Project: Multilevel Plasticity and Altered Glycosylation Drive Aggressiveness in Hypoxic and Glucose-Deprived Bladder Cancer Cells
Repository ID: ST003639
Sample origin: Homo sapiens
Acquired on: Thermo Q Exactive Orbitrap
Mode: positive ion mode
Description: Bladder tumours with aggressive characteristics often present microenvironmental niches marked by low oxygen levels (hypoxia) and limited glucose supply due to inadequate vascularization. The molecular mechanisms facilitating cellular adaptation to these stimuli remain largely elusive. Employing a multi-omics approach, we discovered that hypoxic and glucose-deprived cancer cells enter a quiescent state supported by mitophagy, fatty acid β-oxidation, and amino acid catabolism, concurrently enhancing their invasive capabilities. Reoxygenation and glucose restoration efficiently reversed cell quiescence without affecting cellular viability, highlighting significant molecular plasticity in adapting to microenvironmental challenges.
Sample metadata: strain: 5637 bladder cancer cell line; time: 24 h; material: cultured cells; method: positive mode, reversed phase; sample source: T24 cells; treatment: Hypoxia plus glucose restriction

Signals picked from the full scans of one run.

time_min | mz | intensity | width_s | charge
0.08 | 132.0808 | 5.5e4 | 6 | -
0.10 | 142.9558 | 5.0e4 | 10 | -
0.12 | 90.0090 | 2.0e5 | 18 | -
0.12 | 124.0761 | 5.6e4 | 13 | -
0.12 | 128.9118 | 4.7e4 | 9 | -
0.15 | 161.0120 | 6.4e4 | 10 | -
0.15 | 237.1162 | 5.9e4 | 12 | -
0.15 | 202.0118 | 5.8e4 | 10 | -
0.17 | 312.9428 | 5.5e4 | 16 | -
0.17 | 98.4865 | 5.3e4 | 12 | -
0.19 | 120.0193 | 5.4e4 | 12 | -
0.21 | 86.5062 | 6.5e4 | 26 | -
0.21 | 122.0281 | 5.8e4 | 26 | -
0.21 | 151.9497 | 5.4e4 | 10 | -
0.23 | 119.0399 | 5.3e4 | 9 | -
0.23 | 109.0764 | 5.0e4 | 13 | -
0.25 | 90.0919 | 7.1e4 | 37 | -
0.25 | 139.0942 | 7.0e4 | 24 | -
0.27 | 113.9324 | 1.5e5 | 17 | -
0.27 | 182.0289 | 6.6e4 | 33 | -
0.30 | 169.9898 | 5.6e4 | 8 | -
0.31 | 111.0237 | 6.0e4 | 10 | -
0.34 | 179.1430 | 6.1e4 | 11 | -
0.34 | 195.1380 | 5.7e4 | 31 | -
0.34 | 265.9662 | 5.6e4 | 19 | -
0.36 | 111.0395 | 8.0e4 | 32 | -
0.36 | 127.0470 | 6.9e4 | 13 | -
0.36 | 142.9557 | 6.7e4 | 9 | -
0.40 | 105.0339 | 7.3e4 | 30 | -
0.40 | 302.1444 | 6.6e4 | 11 | -
0.40 | 379.0837 | 5.9e4 | 18 | -
0.42 | 132.9028 | 6.7e4 | 34 | -
0.42 | 102.5360 | 6.0e4 | 9 | -
0.42 | 172.1120 | 5.3e4 | 15 | -
0.46 | 195.1227 | 6.8e4 | 15 | -
0.46 | 83.0610 | 6.2e4 | 28 | -
0.46 | 173.0135 | 6.0e4 | 24 | -
0.46 | 292.0602 | 5.7e4 | 6 | -
0.46 | 116.9722 | 4.8e4 | 18 | -
0.49 | 119.0287 | 6.6e4 | 17 | -
0.49 | 97.0290 | 6.5e4 | 15 | -
0.51 | 113.9607 | 1.2e5 | 19 | -
0.51 | 136.0384 | 9.6e4 | 30 | -
0.51 | 136.0049 | 8.5e4 | 14 | -
0.51 | 141.9540 | 8.1e4 | 14 | -
0.51 | 113.9511 | 8.0e4 | 10 | -
0.51 | 167.9820 | 7.1e4 | 12 | -
0.51 | 219.0314 | 6.7e4 | 27 | -
0.51 | 120.0284 | 6.0e4 | 15 | -
0.51 | 179.0719 | 5.9e4 | 13 | -
0.51 | 160.9696 | 4.8e4 | 14 | -
0.53 | 98.5158 | 7.2e4 | 14 | -
0.53 | 105.9556 | 6.8e4 | 36 | -
0.53 | 162.0550 | 6.4e4 | 18 | -
0.53 | 178.9459 | 6.4e4 | 13 | -
0.55 | 113.9599 | 1.6e5 | 30 | -
0.55 | 141.9529 | 9.8e4 | 30 | -
0.55 | 209.1536 | 6.0e4 | 13 | -
0.57 | 90.0090 | 1.9e5 | 19 | -
0.57 | 121.9663 | 7.1e4 | 19 | -
0.57 | 528.4984 | 6.9e4 | 19 | -
0.57 | 392.2875 | 6.2e4 | 15 | -
0.57 | 101.9504 | 5.9e4 | 8 | -
0.59 | 139.0207 | 8.1e4 | 12 | -
0.59 | 184.9856 | 7.8e4 | 22 | -
0.59 | 108.0447 | 5.8e4 | 12 | -
0.59 | 247.2057 | 5.7e4 | 8 | -
0.59 | 119.0496 | 5.5e4 | 23 | -
0.59 | 318.9435 | 5.4e4 | 17 | -
0.62 | 135.9804 | 1.8e5 | 13 | -
0.62 | 143.1432 | 6.8e4 | 24 | -
0.64 | 124.0246 | 6.7e4 | 13 | -
0.64 | 142.0348 | 6.5e4 | 9 | -
0.66 | 149.9528 | 2.9e5 | 8 | -
0.66 | 151.9497 | 1.6e5 | 8 | -
0.66 | 153.9485 | 1.3e5 | 5 | -
0.66 | 190.9793 | 1.1e5 | 5 | -
0.68 | 189.1346 | 1.3e5 | 7 | -
0.68 | 170.0924 | 7.6e4 | 5 | -
0.68 | 146.1653 | 6.3e4 | 8 | -
0.70 | 188.1758 | 2.2e5 | 7 | -
0.70 | 110.0716 | 1.5e5 | 7 | -
0.70 | 224.9562 | 1.1e5 | 5 | -
0.72 | 168.9662 | 3.2e5 | 4 | -
0.72 | 236.9068 | 2.8e5 | 5 | -
0.72 | 129.0524 | 2.8e5 | 8 | -
0.72 | 191.0767 | 2.6e5 | 5 | -
0.72 | 140.9714 | 2.0e5 | 5 | -
0.72 | 171.0992 | 1.9e5 | 7 | -
0.72 | 143.0679 | 1.1e5 | 5 | -
0.72 | 197.0785 | 1.1e5 | 5 | -
0.72 | 197.1009 | 1.0e5 | 5 | -
0.72 | 245.0784 | 8.6e4 | 5 | -
0.72 | 178.0587 | 8.3e4 | 5 | -
0.72 | 193.1313 | 8.2e4 | 5 | -
0.72 | 181.0835 | 7.0e4 | 5 | -
0.75 | 191.1042 | 2.6e5 | 5 | -
0.75 | 101.0037 | 2.4e5 | 5 | -
0.75 | 237.1460 | 2.2e5 | 5 | -
0.75 | 257.0421 | 1.9e5 | 5 | -
0.75 | 233.0209 | 1.8e5 | 5 | -
0.75 | 111.0533 | 1.7e5 | 5 | -
0.75 | 209.1148 | 1.5e5 | 5 | -
0.75 | 183.0629 | 1.4e5 | 7 | -
0.75 | 533.4538 | 1.3e5 | 5 | -
0.75 | 150.0900 | 1.3e5 | 16 | -
0.75 | 467.1017 | 1.2e5 | 5 | -
0.75 | 177.0909 | 9.8e4 | 86 | -
0.75 | 193.1199 | 8.0e4 | 5 | -
0.77 | 164.9206 | 7.3e4 | 5 | -
0.79 | 399.1445 | 2.1e5 | 8 | -
0.79 | 265.0231 | 1.7e5 | 5 | -
0.81 | 112.8961 | 3.1e5 | 4 | -
0.81 | 82.9456 | 2.6e5 | 5 | -
0.81 | 150.1125 | 2.5e5 | 12 | -
0.81 | 152.0322 | 2.0e5 | 10 | -
0.81 | 129.0660 | 1.8e5 | 8 | -
0.81 | 114.0666 | 1.8e5 | 14 | -
0.81 | 311.9830 | 1.7e5 | 5 | -
0.81 | 110.0275 | 1.4e5 | 6 | -
0.81 | 142.0264 | 1.2e5 | 6 | -
0.81 | 156.0421 | 9.6e4 | 5 | -
0.83 | 180.9039 | 3.3e5 | 8 | -
0.83 | 154.0586 | 2.9e5 | 5 | -
0.83 | 133.0739 | 2.8e5 | 12 | -
0.83 | 136.0480 | 2.5e5 | 5 | -
0.83 | 111.0444 | 2.3e5 | 391 | -
0.83 | 326.0139 | 1.8e5 | 6 | -
0.83 | 158.9221 | 1.7e5 | 8 | -
0.83 | 201.9276 | 1.7e5 | 8 | -
0.83 | 104.1017 | 1.5e5 | 12 | -
0.83 | 210.9328 | 1.5e5 | 5 | -
0.83 | 222.8885 | 1.3e5 | 5 | -
0.83 | 113.0002 | 1.0e5 | 6 | -
0.83 | 82.0658 | 8.8e4 | 5 | -
0.83 | 190.8481 | 6.8e4 | 6 | -
0.83 | 273.9692 | 5.9e4 | 8 | -
0.86 | 104.1006 | 1.3e5 | 13 | -
0.86 | 262.9068 | 1.3e5 | 8 | -
0.86 | 170.1175 | 1.2e5 | 14 | -
0.86 | 207.1744 | 1.0e5 | 69 | -
0.86 | 141.1273 | 9.7e4 | 53 | -
0.86 | 155.1430 | 6.5e4 | 13 | -
0.86 | 193.1587 | 6.3e4 | 6 | -
0.86 | 93.0705 | 5.9e4 | 6 | -
0.88 | 113.0350 | 3.2e5 | 5 | -
0.88 | 164.1069 | 2.9e5 | 8 | -
0.88 | 179.1179 | 2.8e5 | 4 | -
0.88 | 165.0546 | 2.7e5 | 4 | -
0.88 | 148.0427 | 2.2e5 | 5 | -
0.88 | 138.0429 | 1.9e5 | 8 | -
0.88 | 104.1131 | 1.7e5 | 10 | -
0.88 | 150.0550 | 1.5e5 | 4 | -
0.88 | 162.0761 | 1.5e5 | 5 | -
0.88 | 268.1039 | 1.3e5 | 7 | -
0.88 | 346.0377 | 1.3e5 | 5 | -
0.88 | 119.0495 | 9.2e4 | 13 | -
0.88 | 228.8989 | 8.7e4 | 5 | -
0.88 | 162.0996 | 8.6e4 | 60 | -
0.88 | 139.0190 | 8.2e4 | 18 | -
0.88 | 124.0760 | 7.1e4 | 16 | -
0.88 | 219.1129 | 5.6e4 | 9 | -
0.90 | 115.0757 | 3.5e5 | 352 | -
0.90 | 173.0786 | 3.1e5 | 9 | -
0.90 | 237.9563 | 1.2e5 | 8 | -
0.90 | 104.1140 | 1.2e5 | 14 | -
0.92 | 229.9067 | 3.2e5 | 9 | -
0.92 | 163.9560 | 1.9e5 | 9 | -
0.92 | 195.1228 | 1.7e5 | 8 | -
0.92 | 117.1026 | 1.5e5 | 10 | -
0.92 | 251.8886 | 1.1e5 | 8 | -
0.92 | 173.9162 | 8.1e4 | 6 | -
0.92 | 83.0611 | 7.8e4 | 10 | -
0.92 | 273.1671 | 7.5e4 | 30 | -
0.92 | 194.8899 | 6.9e4 | 7 | -
0.94 | 136.0309 | 3.0e5 | 13 | -
0.94 | 141.0065 | 2.6e5 | 12 | -
0.94 | 117.9549 | 2.4e5 | 10 | -
0.94 | 173.9566 | 1.8e5 | 13 | -
0.94 | 291.9067 | 1.7e5 | 10 | -
0.94 | 158.9811 | 1.5e5 | 8 | -
0.94 | 133.9681 | 1.5e5 | 10 | -
0.94 | 130.1592 | 1.4e5 | 10 | -
0.94 | 161.0057 | 1.3e5 | 10 | -
0.94 | 143.0038 | 1.2e5 | 10 | -
0.94 | 275.9345 | 1.1e5 | 8 | -
0.94 | 213.9830 | 1.1e5 | 8 | -
0.94 | 231.9038 | 9.4e4 | 5 | -
0.94 | 272.8623 | 7.8e4 | 8 | -
0.94 | 170.0965 | 7.4e4 | 65 | -
0.94 | 114.0988 | 7.1e4 | 8 | -
0.94 | 90.0080 | 6.9e4 | 12 | -
0.94 | 110.0605 | 6.6e4 | 14 | -
0.94 | 150.9407 | 5.8e4 | 7 | -
0.94 | 105.0340 | 5.1e4 | 14 | -
0.96 | 151.9374 | 3.2e5 | 22 | -
0.96 | 154.9417 | 2.9e5 | 25 | -
0.96 | 99.0135 | 2.7e5 | 10 | -
0.96 | 192.9332 | 2.6e5 | 14 | -
0.96 | 132.9301 | 2.4e5 | 14 | -
0.96 | 169.0059 | 2.2e5 | 9 | -
0.96 | 125.0391 | 2.1e5 | 10 | -
0.96 | 129.9347 | 1.8e5 | 20 | -
0.96 | 170.9610 | 1.8e5 | 14 | -
0.96 | 203.0067 | 1.7e5 | 12 | -
0.96 | 233.9596 | 1.5e5 | 14 | -
0.96 | 136.0345 | 1.4e5 | 18 | -
0.96 | 174.0343 | 1.3e5 | 7 | -
0.96 | 117.9908 | 1.3e5 | 17 | -
0.96 | 190.9898 | 1.2e5 | 8 | -
0.96 | 225.1096 | 1.2e5 | 12 | -
0.96 | 137.0362 | 1.2e5 | 8 | -
0.96 | 148.9435 | 1.1e5 | 23 | -
0.96 | 114.0404 | 7.0e4 | 8 | -
0.96 | 88.1127 | 6.6e4 | 14 | -
0.99 | 145.9899 | 3.0e5 | 13 | -
0.99 | 97.9919 | 3.0e5 | 14 | -
0.99 | 136.9312 | 2.9e5 | 23 | -
0.99 | 116.0290 | 2.7e5 | 13 | -
0.99 | 136.0117 | 2.7e5 | 14 | -
0.99 | 93.0133 | 2.6e5 | 21 | -
0.99 | 211.9406 | 2.5e5 | 22 | -
0.99 | 86.0264 | 1.8e5 | 12 | -
0.99 | 126.9826 | 1.6e5 | 13 | -
0.99 | 157.0553 | 1.3e5 | 10 | -
0.99 | 199.1302 | 1.1e5 | 18 | -
0.99 | 283.9422 | 9.5e4 | 7 | -
0.99 | 98.5070 | 8.5e4 | 5 | -
0.99 | 105.5203 | 8.4e4 | 7 | -
0.99 | 191.9347 | 8.2e4 | 13 | -
0.99 | 168.9827 | 7.4e4 | 9 | -
0.99 | 109.0111 | 5.8e4 | 36 | -
1.01 | 94.0457 | 3.3e5 | 13 | -
1.01 | 109.5220 | 2.8e5 | 13 | -
1.01 | 153.9934 | 2.5e5 | 13 | -
1.01 | 82.0230 | 1.7e5 | 10 | -
1.01 | 110.5222 | 1.5e5 | 10 | -
1.01 | 135.9806 | 1.5e5 | 17 | -
1.01 | 115.9633 | 1.1e5 | 14 | -
1.01 | 212.0165 | 8.7e4 | 6 | -
1.01 | 120.0313 | 7.8e4 | 5 | -
1.01 | 98.5178 | 7.5e4 | 6 | -
1.01 | 141.0326 | 6.4e4 | 9 | -
1.01 | 281.1651 | 5.6e4 | 6 | -
1.01 | 165.9829 | 5.4e4 | 8 | -
1.03 | 157.0835 | 3.0e5 | 17 | -
1.03 | 88.5098 | 2.1e5 | 12 | -
1.03 | 104.9638 | 1.8e5 | 18 | -
1.03 | 77.9994 | 1.1e5 | 16 | -
1.03 | 109.0228 | 1.1e5 | 12 | -
1.03 | 197.0010 | 1.0e5 | 8 | -
1.03 | 99.5129 | 8.3e4 | 30 | -
1.03 | 92.5229 | 8.1e4 | 16 | -
1.03 | 147.0345 | 7.5e4 | 9 | -
1.03 | 249.1848 | 7.4e4 | 58 | -
1.03 | 139.9879 | 6.8e4 | 5 | -
1.05 | 302.1442 | 2.0e5 | 20 | -
1.05 | 173.9849 | 2.0e5 | 22 | -
1.05 | 152.9949 | 1.9e5 | 13 | -
1.05 | 90.0091 | 1.9e5 | 10 | -
1.05 | 115.9644 | 1.5e5 | 8 | -
1.05 | 203.9755 | 1.2e5 | 17 | -
1.05 | 141.9640 | 1.0e5 | 16 | -
1.05 | 149.0186 | 9.8e4 | 14 | -
1.05 | 153.0328 | 8.8e4 | 14 | -
1.05 | 182.0291 | 8.2e4 | 7 | -
1.05 | 318.8865 | 7.8e4 | 23 | -
1.05 | 101.0037 | 7.7e4 | 13 | -
1.05 | 155.9906 | 7.5e4 | 5 | -
1.05 | 114.9612 | 7.2e4 | 9 | -
1.05 | 191.1039 | 7.1e4 | 10 | -
1.05 | 237.1460 | 6.3e4 | 9 | -
1.05 | 194.9662 | 6.0e4 | 7 | -
1.07 | 99.0143 | 3.4e5 | 12 | -
1.07 | 144.0236 | 2.2e5 | 256 | -
1.07 | 116.9863 | 1.6e5 | 35 | -
1.07 | 158.9978 | 1.3e5 | 14 | -
1.07 | 162.9489 | 8.5e4 | 22 | -
1.07 | 277.8600 | 8.2e4 | 16 | -
1.07 | 83.0395 | 7.3e4 | 5 | -
1.07 | 160.0549 | 7.1e4 | 16 | -
1.07 | 158.0125 | 6.9e4 | 12 | -
1.07 | 189.0005 | 6.6e4 | 9 | -
1.07 | 104.0091 | 6.0e4 | 13 | -
1.07 | 152.0361 | 5.9e4 | 13 | -
1.09 | 122.0195 | 3.3e5 | 57 | -
1.09 | 186.0086 | 3.3e5 | 12 | -
1.09 | 261.8876 | 1.1e5 | 16 | -
1.09 | 98.9759 | 1.1e5 | 59 | -
1.09 | 167.9820 | 1.0e5 | 13 | -
1.09 | 142.9665 | 9.5e4 | 25 | -
1.09 | 264.0290 | 9.5e4 | 13 | -
1.09 | 236.0342 | 8.5e4 | 13 | -
1.09 | 177.0082 | 8.2e4 | 10 | -
1.09 | 142.0349 | 7.8e4 | 17 | -
1.09 | 218.0506 | 7.8e4 | 14 | -
1.09 | 143.1259 | 6.3e4 | 23 | -
1.12 | 162.9926 | 3.0e5 | 14 | -
1.12 | 175.9419 | 1.5e5 | 10 | -
1.12 | 222.9597 | 1.4e5 | 16 | -
1.12 | 214.0035 | 1.1e5 | 16 | -
1.12 | 96.9612 | 9.0e4 | 39 | -
1.12 | 141.9825 | 8.0e4 | 10 | -
1.12 | 120.0590 | 6.6e4 | 8 | -
1.12 | 160.9711 | 6.3e4 | 17 | -
1.12 | 204.0447 | 6.0e4 | 10 | -
1.14 | 155.0678 | 3.3e5 | 20 | -
1.14 | 293.8550 | 1.4e5 | 9 | -
1.14 | 275.0084 | 1.1e5 | 9 | -
1.14 | 252.9795 | 1.0e5 | 10 | -
1.14 | 237.9348 | 1.0e5 | 10 | -
1.14 | 290.9121 | 7.4e4 | 10 | -
1.14 | 201.9325 | 6.1e4 | 7 | -
1.16 | 317.1148 | 3.4e5 | 18 | -
1.16 | 294.8627 | 2.0e5 | 13 | -
1.16 | 145.9662 | 1.7e5 | 44 | -
1.16 | 190.9873 | 9.5e4 | 12 | -
1.16 | 148.9326 | 9.5e4 | 10 | -
1.16 | 296.8597 | 6.5e4 | 8 | -
1.16 | 102.9482 | 6.0e4 | 8 | -
1.18 | 129.9514 | 2.5e5 | 18 | -
1.18 | 128.9116 | 9.6e4 | 21 | -
1.18 | 139.0204 | 8.5e4 | 25 | -
1.18 | 257.0419 | 8.3e4 | 10 | -
1.18 | 128.9560 | 8.3e4 | 13 | -
1.18 | 149.9776 | 6.4e4 | 9 | -
1.20 | 275.8889 | 2.5e5 | 12 | -
1.20 | 105.9352 | 1.6e5 | 17 | -
1.20 | 303.8837 | 1.1e5 | 25 | -
1.20 | 163.9767 | 9.6e4 | 9 | -
1.20 | 187.9167 | 7.7e4 | 8 | -
1.23 | 89.9405 | 2.8e5 | 23 | -
1.23 | 135.9454 | 2.4e5 | 12 | -
1.23 | 149.9611 | 2.2e5 | 12 | -
1.23 | 127.0755 | 2.2e5 | 328 | -
1.23 | 177.1275 | 2.0e5 | 122 | -
1.23 | 156.9661 | 1.8e5 | 36 | -
1.23 | 176.9717 | 1.7e5 | 38 | -
1.23 | 117.9461 | 1.6e5 | 12 | -
1.23 | 89.0604 | 1.4e5 | 54 | -
1.23 | 237.9083 | 1.3e5 | 47 | -
1.23 | 174.9850 | 1.2e5 | 27 | -
1.23 | 271.2629 | 1.1e5 | 35 | -
1.23 | 236.9385 | 1.1e5 | 41 | -
1.23 | 108.9587 | 1.0e5 | 30 | -
1.23 | 186.9562 | 9.4e4 | 26 | -
1.23 | 153.0545 | 9.2e4 | 54 | -
1.23 | 328.8678 | 9.1e4 | 9 | -
1.23 | 88.0238 | 9.0e4 | 16 | -
1.23 | 250.0133 | 8.8e4 | 34 | -
1.23 | 117.0912 | 8.7e4 | 55 | -
1.23 | 238.9275 | 8.2e4 | 8 | -
1.23 | 219.0313 | 8.1e4 | 16 | -
1.23 | 178.9459 | 8.1e4 | 22 | -
1.23 | 143.1432 | 8.1e4 | 29 | -
1.23 | 136.0380 | 7.7e4 | 13 | -
1.23 | 274.9012 | 7.5e4 | 7 | -
1.23 | 161.0389 | 7.0e4 | 54 | -
1.23 | 164.0788 | 5.5e4 | 17 | -
1.25 | 233.0106 | 3.3e5 | 34 | -
1.25 | 87.0447 | 2.9e5 | 50 | -
1.25 | 90.9483 | 2.7e5 | 31 | -
1.25 | 179.1067 | 2.6e5 | 44 | -
1.25 | 107.0496 | 2.4e5 | 20 | -
1.25 | 137.0391 | 2.4e5 | 14 | -
1.25 | 297.0823 | 2.2e5 | 13 | -
1.25 | 118.9429 | 2.2e5 | 9 | -
1.25 | 111.1172 | 2.1e5 | 412 | -
1.25 | 145.1223 | 2.0e5 | 53 | -
1.25 | 97.0081 | 1.9e5 | 14 | -
1.25 | 157.9739 | 1.8e5 | 43 | -
1.25 | 129.1275 | 1.6e5 | 50 | -
1.25 | 78.9977 | 1.4e5 | 12 | -
1.25 | 122.0684 | 1.1e5 | 101 | -
1.25 | 117.9351 | 1.1e5 | 16 | -
1.25 | 115.1121 | 1.1e5 | 50 | -
1.25 | 106.9431 | 1.1e5 | 16 | -
1.25 | 156.9744 | 9.6e4 | 35 | -
1.25 | 120.9810 | 8.5e4 | 36 | -
1.25 | 197.1537 | 8.1e4 | 69 | -
1.25 | 105.9556 | 7.8e4 | 7 | -
1.25 | 149.9529 | 7.6e4 | 56 | -
1.25 | 106.9924 | 7.2e4 | 25 | -
1.25 | 155.1430 | 6.5e4 | 18 | -
1.25 | 172.1121 | 5.5e4 | 8 | -
1.27 | 81.0706 | 2.9e5 | 71 | -
1.27 | 75.0812 | 2.5e5 | 32 | -
1.27 | 371.1011 | 1.8e5 | 41 | -
1.27 | 146.9965 | 1.6e5 | 12 | -
1.27 | 95.0861 | 1.4e5 | 122 | -
1.27 | 223.0637 | 1.3e5 | 29 | -
1.27 | 83.0498 | 1.0e5 | 73 | -
1.27 | 97.1018 | 8.5e4 | 26 | -
1.27 | 97.0290 | 7.4e4 | 14 | -
1.27 | 162.0549 | 7.1e4 | 16 | -
1.27 | 93.0705 | 6.9e4 | 61 | -
1.27 | 196.0449 | 6.7e4 | 13 | -
1.29 | 173.5227 | 3.1e5 | 4 | -
1.29 | 147.0441 | 2.6e5 | 31 | -
1.29 | 119.0495 | 2.1e5 | 6 | -
